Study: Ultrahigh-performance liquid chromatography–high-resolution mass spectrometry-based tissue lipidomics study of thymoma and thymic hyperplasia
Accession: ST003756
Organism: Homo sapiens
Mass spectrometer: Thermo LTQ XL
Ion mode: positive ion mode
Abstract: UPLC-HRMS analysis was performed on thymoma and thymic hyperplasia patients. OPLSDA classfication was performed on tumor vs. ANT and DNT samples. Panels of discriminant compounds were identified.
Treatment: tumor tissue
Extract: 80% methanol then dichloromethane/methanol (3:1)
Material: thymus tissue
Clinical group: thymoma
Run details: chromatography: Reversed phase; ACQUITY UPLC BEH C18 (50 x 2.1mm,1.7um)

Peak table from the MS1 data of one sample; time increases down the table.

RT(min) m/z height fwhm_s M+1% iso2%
0.52 368.869 1.4e4 4 - -
0.52 194.138 1.4e4 5 - -
0.52 393.213 1.2e4 4 - -
0.52 430.911 1.2e4 5 - -
0.52 203.138 9.9e3 5 - -
0.54 185.959 8.4e4 4 - -
0.54 163.977 7.9e4 5 - -
0.54 166.122 7.3e4 5 - -
0.54 199.990 7.0e4 5 - -
0.54 217.104 6.0e4 4 - -
0.54 256.175 4.1e4 5 - -
0.54 453.214 3.6e4 6 - -
0.54 182.081 3.2e4 7 - -
0.54 541.258 2.4e4 6 - -
0.54 432.284 2.3e4 5 - -
0.54 337.907 2.3e4 4 - -
0.54 170.032 2.3e4 6 - -
0.54 598.832 2.3e4 3 - -
0.54 154.072 2.2e4 6 - -
0.54 172.094 2.2e4 5 - -
0.54 384.843 1.8e4 4 - -
0.54 294.938 1.8e4 4 - -
0.54 136.061 1.5e4 8 - -
0.54 378.898 1.3e4 4 - -
0.54 235.179 1.3e4 5 - -
0.54 229.153 1.2e4 6 - -
0.54 268.180 1.2e4 4 - -
0.54 965.580 1.1e4 11 - -
0.54 152.021 1.1e4 5 - -
0.54 246.169 9.9e3 5 - -
0.54 241.397 8.7e3 9 - -
0.55 292.180 8.5e4 5 17 -
0.55 112.895 8.0e4 5 - -
0.55 203.150 7.4e4 5 - -
0.55 269.088 7.4e4 7 - -
0.55 478.832 6.6e4 4 - -
0.55 497.232 5.6e4 6 19 -
0.55 446.884 5.4e4 5 - -
0.55 306.263 2.7e4 5 - -
0.55 201.933 2.6e4 4 - -
0.55 614.806 2.5e4 4 - -
0.55 198.712 2.3e4 5 - -
0.55 239.148 2.1e4 6 - -
0.55 144.101 2.0e4 7 - -
0.55 400.817 2.0e4 4 - -
0.55 242.924 1.7e4 4 - -
0.55 464.857 1.7e4 4 - -
0.55 394.872 1.6e4 5 - -
0.55 291.205 1.6e4 5 - -
0.55 215.125 1.5e4 4 - -
0.55 233.164 1.4e4 5 - -
0.55 176.999 1.2e4 5 - -
0.55 164.073 1.1e4 5 - -
0.55 254.018 1.0e4 4 - -
0.55 134.080 1.0e4 7 - -
0.55 284.205 8.8e3 4 - -
0.55 364.232 7.4e3 5 - -
0.55 315.294 7.3e3 11 - -
0.57 150.058 9.0e4 5 - -
0.57 342.859 8.1e4 5 - -
0.57 120.065 6.3e4 7 - -
0.57 273.167 5.3e4 4 - -
0.57 307.043 3.9e4 5 - -
0.57 127.122 3.2e4 6 - -
0.57 258.899 2.7e4 6 - -
0.57 334.294 2.4e4 4 - -
0.57 494.806 2.3e4 4 - -
0.57 106.049 2.0e4 8 - -
0.57 328.883 1.8e4 4 - -
0.57 189.134 1.8e4 6 - -
0.57 296.065 1.7e4 6 - -
0.57 205.097 1.7e4 7 - -
0.57 133.060 1.5e4 8 - -
0.57 410.845 1.5e4 4 77 -
0.57 217.165 1.4e4 9 - -
0.57 114.892 1.2e4 4 - -
0.57 172.132 1.1e4 6 - -
0.57 530.230 9.5e3 4 - -
0.57 280.128 8.0e3 9 - -
0.58 409.160 6.5e4 4 - -
0.58 233.078 4.8e4 6 - -
0.58 258.898 4.1e4 5 - -
0.58 147.076 3.4e4 9 - -
0.58 544.360 2.2e4 8 - -
0.58 274.873 1.9e4 4 - -
0.58 180.101 1.3e4 6 - -
0.58 198.717 1.2e4 5 - -
0.58 259.113 1.2e4 12 - -
0.58 190.915 9.7e3 4 - -
0.58 207.998 8.6e3 4 - -
0.60 147.112 4.1e4 14 - -
0.60 289.140 2.0e4 4 - -
0.60 475.277 1.9e4 5 - -
0.60 130.049 1.4e4 8 - -
0.60 251.185 1.3e4 4 - -
0.60 132.103 1.2e4 6 - -
0.60 512.273 1.1e4 4 - -
0.61 175.118 7.9e4 11 - -
0.61 432.224 7.2e4 7 29 -
0.61 476.261 2.1e4 7 31 -
